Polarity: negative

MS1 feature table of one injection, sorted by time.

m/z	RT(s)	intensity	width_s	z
785.098	187	2.1e1	3	-
1370.013	187	1.4e1	4	-
857.099	188	6.0e1	4	-
241.008	188	5.9e1	3	-
582.105	188	5.9e1	3	-
1313.097	188	5.5e1	2	1
1302.127	188	5.4e1	2	-
423.189	188	5.0e1	4	-
422.656	188	5.0e1	3	-
1332.065	188	4.8e1	3	-
994.989	188	4.6e1	2	-
579.969	188	4.4e1	2	-
518.015	188	4.3e1	2	-
731.962	188	4.1e1	4	-
883.049	188	3.9e1	2	-
224.012	188	3.2e1	4	-
1336.088	188	1.4e1	4	-
372.047	188	6.6e1	3	-
570.940	188	4.6e1	5	-
345.921	188	3.7e1	4	-
859.086	188	2.8e1	3	-
733.958	188	2.4e1	3	-
521.979	188	2.1e1	4	-
490.975	189	5.9e1	5	-
520.966	189	5.3e1	6	-
421.248	189	3.6e1	4	-
152.898	189	2.7e1	4	-
492.978	189	2.2e1	3	-
101.028	190	2.0e1	3	-
534.963	190	1.8e1	4	-
1473.535	191	2.7e1	3	1
102.952	191	1.7e1	3	-
103.922	191	1.0e1	5	-
660.023	192	3.8e1	3	-
152.014	193	6.2e1	2	-
595.088	193	5.4e1	2	-
109.033	193	3.4e1	3	-
108.023	193	3.0e1	3	-
373.044	193	2.8e1	2	-
179.048	194	1.5e1	3	-
152.901	194	8.1e0	4	-
438.051	195	4.2e1	6	-
423.048	195	2.0e1	5	-
145.928	195	7.9e0	4	-
193.050	195	2.2e1	3	-
134.990	196	7.1e0	3	-
437.055	196	4.2e1	3	-
102.951	197	2.1e1	8	-
267.087	197	3.0e1	3	-
785.119	197	1.1e1	3	-
483.071	197	9.1e0	3	-
103.928	198	9.1e0	6	-
183.017	198	2.0e1	10	-
1091.309	198	1.0e1	3	-
103.923	199	1.1e1	5	-
118.997	199	8.1e0	6	-
437.045	199	2.7e1	4	-
206.976	199	1.4e1	7	-
173.873	199	9.1e0	3	-
784.152	200	6.0e1	8	-
422.041	200	4.2e1	10	-
206.980	200	1.8e1	4	-
101.939	200	6.1e0	5	-
112.984	200	6.1e0	5	-
165.059	202	5.2e1	3	-
146.940	202	1.2e1	5	-
821.180	204	6.5e1	3	-
493.871	204	4.0e1	4	-
748.137	204	1.4e1	3	-
965.128	204	4.6e1	2	-
1092.052	204	4.5e1	2	-
543.980	204	2.3e1	5	-
545.022	205	7.2e1	4	-
934.076	205	5.7e1	3	-
345.921	205	5.2e1	4	-
952.039	205	4.9e1	4	-
953.068	205	3.9e1	3	-
893.122	205	2.8e1	3	-
926.158	205	2.5e1	2	-
1403.113	205	2.3e1	3	-
332.021	205	2.1e1	4	-
643.996	205	1.8e1	3	-
1017.040	205	1.6e1	2	-
519.987	205	1.1e1	5	-
499.972	205	6.3e1	4	-
461.044	205	4.5e1	3	-
247.844	205	3.9e1	4	-
489.032	205	3.4e1	4	-
152.899	205	3.1e1	6	-
887.096	206	5.9e1	4	-
464.067	206	4.2e1	4	-
465.056	206	3.9e1	5	-
226.881	206	3.3e1	4	-
537.202	206	5.4e1	3	-
517.021	206	4.8e1	4	-
537.003	206	4.2e1	3	-
785.151	206	1.8e1	3	-
629.928	206	1.1e1	4	-
484.028	207	2.5e1	4	-
1057.366	208	1.0e1	3	-
277.125	209	3.1e1	2	-
551.178	210	2.0e1	4	-
267.096	211	3.7e1	4	-
146.944	211	1.6e1	2	-
669.162	211	1.2e1	4	-
103.923	211	1.0e1	5	-
137.011	211	4.7e1	6	-
100.937	211	5.1e0	3	-
144.050	212	1.2e1	4	-
1056.867	212	1.1e1	4	-
306.090	212	7.1e0	3	-
385.114	212	3.7e1	4	-
523.074	212	1.9e1	2	-
1216.418	212	1.8e1	7	1
530.033	212	1.6e1	3	-
162.989	212	9.1e0	3	-
247.066	213	6.9e1	3	-
112.987	213	7.1e0	6	-
101.025	214	6.1e0	5	-
420.053	214	4.9e1	6	-
1216.921	214	1.9e1	5	-
205.056	214	8.1e0	4	-
102.952	215	2.4e1	11	-
178.978	215	9.1e0	5	-
623.186	215	1.0e1	5	-
145.935	215	9.0e0	7	-
162.898	215	7.1e0	3	-
118.997	215	6.1e0	5	-
1377.995	216	9.1e0	3	-
337.107	216	5.5e1	3	-
1377.471	216	1.4e1	4	-
179.064	216	9.8e0	3	-
813.302	216	6.1e0	4	-
351.120	217	3.5e1	3	-
285.130	217	1.9e1	3	-
901.261	217	4.2e1	3	-
116.931	217	3.5e1	31	-
147.900	217	6.1e0	5	-
537.117	218	4.7e1	3	-
438.047	218	1.2e1	5	-
206.977	218	1.8e1	3	-
727.199	218	6.1e0	5	-
449.053	219	2.4e1	5	-
1537.555	219	1.0e1	6	-
175.063	219	8.1e0	4	-
137.012	219	5.0e1	37	-
146.945	219	1.3e1	5	-
178.980	219	1.0e1	4	-
128.932	219	5.1e0	5	-
1383.500	220	5.1e0	6	-
102.953	220	1.9e1	4	-
162.985	221	1.2e1	5	-
1697.098	222	1.8e1	3	-
112.988	222	9.1e0	3	-
487.104	222	2.0e1	4	-
455.108	223	6.8e1	4	-
420.052	223	3.1e1	3	-
451.054	223	3.0e1	4	-
492.100	224	3.3e1	4	-
448.067	224	2.5e1	7	-
933.254	224	2.5e1	5	-
493.109	224	1.0e1	10	-
763.172	224	6.1e1	3	-
554.043	224	4.6e1	3	-
1135.310	224	3.9e1	5	-
937.047	224	1.7e1	3	-
146.066	224	1.0e1	3	-
765.661	225	2.1e1	2	-
803.201	225	5.7e1	3	-
917.276	225	2.7e1	3	-
828.129	225	2.6e1	3	-
781.175	225	2.5e1	3	-
785.139	225	1.3e1	5	-
1138.225	226	6.6e1	3	-
359.013	226	4.3e1	3	-
161.049	226	3.5e1	4	-
101.024	226	1.5e1	7	-
113.026	226	1.2e1	4	-
102.952	227	2.3e1	8	-
103.919	228	7.1e0	6	-
784.148	229	3.5e1	8	-
455.113	229	2.1e1	4	-
456.087	229	1.4e1	4	-
860.126	230	6.8e1	4	-
527.036	230	3.2e1	5	-
841.188	230	6.5e1	3	-
796.196	230	6.0e1	3	-
326.104	230	4.5e1	3	-
509.987	230	4.2e1	5	-
208.044	230	2.9e1	3	-
249.069	230	2.5e1	4	-
511.990	230	2.5e1	2	-
528.039	231	7.0e1	5	-
191.035	231	6.1e1	3	-
487.059	231	3.7e1	3	-
232.042	231	3.3e1	3	-
277.078	231	3.2e1	5	-
1183.313	231	2.8e1	3	-
1206.300	231	2.5e1	3	-
445.089	231	2.4e1	3	-
